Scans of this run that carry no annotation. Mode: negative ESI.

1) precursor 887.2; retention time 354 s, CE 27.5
big peaks [above 30% of base peak]: 738.5, 739.7, 764.7, 765.6, 823.7, 824.7, 825.9, 826.8 | mid-size peaks [10-30%]: 766.6, 827.7, 850.7 | small peaks [below 10%]: 631.4, 740.7, 751.6, 753.9, 755.7, 809.7, 810.9, 811.7, 834.6, 835.6, 849.8, 851.6, 870.1

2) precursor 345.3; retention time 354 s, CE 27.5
big peaks [above 30% of base peak]: 313.4 | mid-size peaks [10-30%]: 314.3

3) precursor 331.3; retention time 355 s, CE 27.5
big peaks [above 30% of base peak]: 313.3 | mid-size peaks [10-30%]: 314.3 | small peaks [below 10%]: 331.3

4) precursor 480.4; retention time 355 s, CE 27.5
big peaks [above 30% of base peak]: 409.4, 424.3 | small peaks [below 10%]: 408.3, 423.4, 425.3

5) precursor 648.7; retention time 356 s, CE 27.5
big peaks [above 30% of base peak]: 365.4, 366.4, 390.5, 391.4, 616.7, 617.7 | mid-size peaks [10-30%]: 263.1, 264.2, 364.4, 392.4, 406.4, 407.4, 599.7, 615.7, 618.7, 629.6 | small peaks [below 10%]: 237.2, 347.4, 348.4, 367.3, 393.4, 408.6, 600.7, 614.8, 630.7

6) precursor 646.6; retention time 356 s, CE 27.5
big peaks [above 30% of base peak]: 364.4, 365.4, 390.4, 616.7, 617.6 | mid-size peaks [10-30%]: 263.2, 347.4, 366.3, 391.4, 406.5, 598.7, 614.6, 615.8, 627.6, 628.6 | small peaks [below 10%]: 237.3, 367.4, 392.4, 407.5, 599.6, 629.7

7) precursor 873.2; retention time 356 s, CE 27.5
big peaks [above 30% of base peak]: 741.7 | mid-size peaks [10-30%]: 726.8 | small peaks [below 10%]: 726.1, 752.7

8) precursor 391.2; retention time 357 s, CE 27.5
big peaks [above 30% of base peak]: 299.2, 317.2

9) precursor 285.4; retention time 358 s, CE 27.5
big peaks [above 30% of base peak]: 174.0, 267.2 | mid-size peaks [10-30%]: 189.2, 201.2, 268.3 | small peaks [below 10%]: 83.1, 109.1, 123.0, 159.0, 161.1, 175.0, 265.2

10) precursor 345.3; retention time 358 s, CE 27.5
big peaks [above 30% of base peak]: 313.3 | mid-size peaks [10-30%]: 314.3 | small peaks [below 10%]: 331.3

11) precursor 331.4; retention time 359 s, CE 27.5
big peaks [above 30% of base peak]: 313.3 | mid-size peaks [10-30%]: 314.3

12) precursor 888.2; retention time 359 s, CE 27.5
big peaks [above 30% of base peak]: 726.6 | small peaks [below 10%]: 740.7, 752.6, 765.6, 766.6, 824.6

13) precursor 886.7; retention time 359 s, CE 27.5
big peaks [above 30% of base peak]: 738.6, 764.6, 765.6, 823.5, 824.6, 826.6 | mid-size peaks [10-30%]: 739.8, 825.7, 834.6, 836.9, 886.8 | small peaks [below 10%]: 281.3, 450.3, 708.0, 755.6, 766.8, 808.3, 827.7, 828.9, 832.0, 835.5, 851.7

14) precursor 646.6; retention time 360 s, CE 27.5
big peaks [above 30% of base peak]: 364.4, 365.4, 390.4, 614.7, 616.7, 617.7 | mid-size peaks [10-30%]: 263.2, 347.4, 366.4, 391.4, 406.5, 598.6, 616.0, 627.5, 628.6 | small peaks [below 10%]: 237.3, 367.4, 392.4, 599.7, 629.7

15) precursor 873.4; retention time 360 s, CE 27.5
big peaks [above 30% of base peak]: 726.6, 741.6 | mid-size peaks [10-30%]: 752.7 | small peaks [below 10%]: 811.7

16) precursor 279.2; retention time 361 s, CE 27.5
big peaks [above 30% of base peak]: 261.2 | mid-size peaks [10-30%]: 262.2 | small peaks [below 10%]: 259.2, 260.5

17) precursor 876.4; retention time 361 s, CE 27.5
big peaks [above 30% of base peak]: 727.7, 728.7, 742.7 | mid-size peaks [10-30%]: 726.9, 741.8, 743.7, 753.7 | small peaks [below 10%]: 714.5, 739.6, 740.6, 744.8, 753.1, 754.7, 797.6, 798.8, 812.7

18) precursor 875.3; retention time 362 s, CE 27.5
big peaks [above 30% of base peak]: 726.7, 727.6 | mid-size peaks [10-30%]: 741.7, 742.7, 752.6 | small peaks [below 10%]: 753.6, 811.7

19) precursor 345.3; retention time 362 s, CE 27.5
big peaks [above 30% of base peak]: 313.4 | mid-size peaks [10-30%]: 314.3 | small peaks [below 10%]: 331.3

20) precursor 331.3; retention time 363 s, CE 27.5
big peaks [above 30% of base peak]: 313.3 | mid-size peaks [10-30%]: 314.3 | small peaks [below 10%]: 331.3

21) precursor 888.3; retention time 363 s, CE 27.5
big peaks [above 30% of base peak]: 726.7 | small peaks [below 10%]: 740.8, 752.5, 765.7, 766.6, 824.5

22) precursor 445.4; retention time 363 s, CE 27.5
big peaks [above 30% of base peak]: 313.2, 415.3 | mid-size peaks [10-30%]: 191.0, 314.3, 416.3, 427.3 | small peaks [below 10%]: 295.2, 331.2, 428.4

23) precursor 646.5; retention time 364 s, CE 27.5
big peaks [above 30% of base peak]: 364.3, 365.4, 390.4, 614.7, 616.6 | mid-size peaks [10-30%]: 263.2, 347.3, 366.4, 391.4, 392.4, 406.4, 598.6, 615.8, 617.7, 627.6, 628.7 | small peaks [below 10%]: 237.2, 407.4, 599.6, 629.7

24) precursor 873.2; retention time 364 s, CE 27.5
big peaks [above 30% of base peak]: 741.7 | mid-size peaks [10-30%]: 726.8 | small peaks [below 10%]: 726.2, 752.7, 811.6

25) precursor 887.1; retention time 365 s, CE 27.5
big peaks [above 30% of base peak]: 738.7, 764.6, 765.6, 823.7, 824.7, 826.6 | mid-size peaks [10-30%]: 581.3, 599.3, 739.7, 766.7, 809.7, 825.7, 827.5, 828.5, 835.7 | small peaks [below 10%]: 283.5, 419.1, 494.6, 520.7, 562.6, 755.6, 763.6, 800.5, 808.4, 810.5, 823.1, 836.5, 841.6, 848.2, 871.9

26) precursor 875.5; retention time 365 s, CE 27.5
big peaks [above 30% of base peak]: 726.6, 727.6, 741.7 | mid-size peaks [10-30%]: 742.7, 743.7, 752.7 | small peaks [below 10%]: 753.7, 811.7

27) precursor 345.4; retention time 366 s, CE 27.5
big peaks [above 30% of base peak]: 313.3 | mid-size peaks [10-30%]: 314.3 | small peaks [below 10%]: 331.3

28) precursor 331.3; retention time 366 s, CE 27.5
big peaks [above 30% of base peak]: 313.3 | mid-size peaks [10-30%]: 314.3 | small peaks [below 10%]: 331.3

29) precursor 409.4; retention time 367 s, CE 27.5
big peaks [above 30% of base peak]: 335.2 | mid-size peaks [10-30%]: 336.3, 391.2 | small peaks [below 10%]: 349.3, 352.4, 392.3

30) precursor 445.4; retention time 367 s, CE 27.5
big peaks [above 30% of base peak]: 313.2, 415.3 | mid-size peaks [10-30%]: 314.2, 427.4 | small peaks [below 10%]: 191.0, 295.2, 416.5, 428.3

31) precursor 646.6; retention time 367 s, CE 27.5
big peaks [above 30% of base peak]: 364.4, 365.4, 390.5, 614.6, 616.7, 617.8 | mid-size peaks [10-30%]: 263.3, 347.3, 366.4, 391.5, 392.4, 406.4, 598.7, 615.6, 627.6, 628.6 | small peaks [below 10%]: 237.2, 348.5, 367.4, 393.4, 407.4, 599.7, 629.5

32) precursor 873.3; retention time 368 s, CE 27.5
big peaks [above 30% of base peak]: 741.7 | mid-size peaks [10-30%]: 726.6

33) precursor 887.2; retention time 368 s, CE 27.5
big peaks [above 30% of base peak]: 738.6, 739.7, 764.5, 765.6, 823.4, 824.7, 826.6 | mid-size peaks [10-30%]: 419.4, 581.4, 766.6, 809.6, 810.7, 825.8 | small peaks [below 10%]: 283.3, 579.2, 582.4, 737.6, 740.8, 751.5, 795.8, 797.7, 808.6, 811.8, 827.6, 834.6, 835.7, 836.6, 871.7

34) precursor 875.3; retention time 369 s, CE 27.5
big peaks [above 30% of base peak]: 726.7, 727.7 | mid-size peaks [10-30%]: 741.7, 742.7 | small peaks [below 10%]: 743.8, 752.6, 753.7, 811.7

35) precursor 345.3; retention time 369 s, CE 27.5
big peaks [above 30% of base peak]: 313.3 | mid-size peaks [10-30%]: 314.3 | small peaks [below 10%]: 331.3

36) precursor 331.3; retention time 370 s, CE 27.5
big peaks [above 30% of base peak]: 313.3 | mid-size peaks [10-30%]: 314.3

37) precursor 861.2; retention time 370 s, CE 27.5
big peaks [above 30% of base peak]: 739.5, 798.5, 799.6, 800.6 | mid-size peaks [10-30%]: 712.7, 713.6, 740.6, 783.5 | small peaks [below 10%]: 727.7, 728.7, 738.4, 770.8, 801.7

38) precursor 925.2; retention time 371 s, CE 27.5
big peaks [above 30% of base peak]: 663.2, 837.3 | mid-size peaks [10-30%]: 838.1 | small peaks [below 10%]: 487.2, 494.3, 664.3, 863.5, 903.7

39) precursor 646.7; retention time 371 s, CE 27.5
big peaks [above 30% of base peak]: 364.4, 365.4, 390.4, 614.6, 616.7, 617.8 | mid-size peaks [10-30%]: 263.2, 347.3, 366.4, 391.4, 392.5, 406.4, 598.6, 615.8, 627.6, 628.7 | small peaks [below 10%]: 237.2, 367.4, 407.5, 599.7, 629.7

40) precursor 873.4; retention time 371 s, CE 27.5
big peaks [above 30% of base peak]: 726.6, 741.7 | mid-size peaks [10-30%]: 752.6 | small peaks [below 10%]: 811.8

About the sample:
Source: Rattus norvegicus
Mass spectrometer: Thermo Q Exactive Orbitrap
Sample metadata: material: brain tissue; method: negative mode, reversed phase C18-PFP; chromatography: Reversed phase; ACE Excel 2 C18-PFP (100 x 2.1mm, 2um)
Project: Cocaine administration and withdrawal
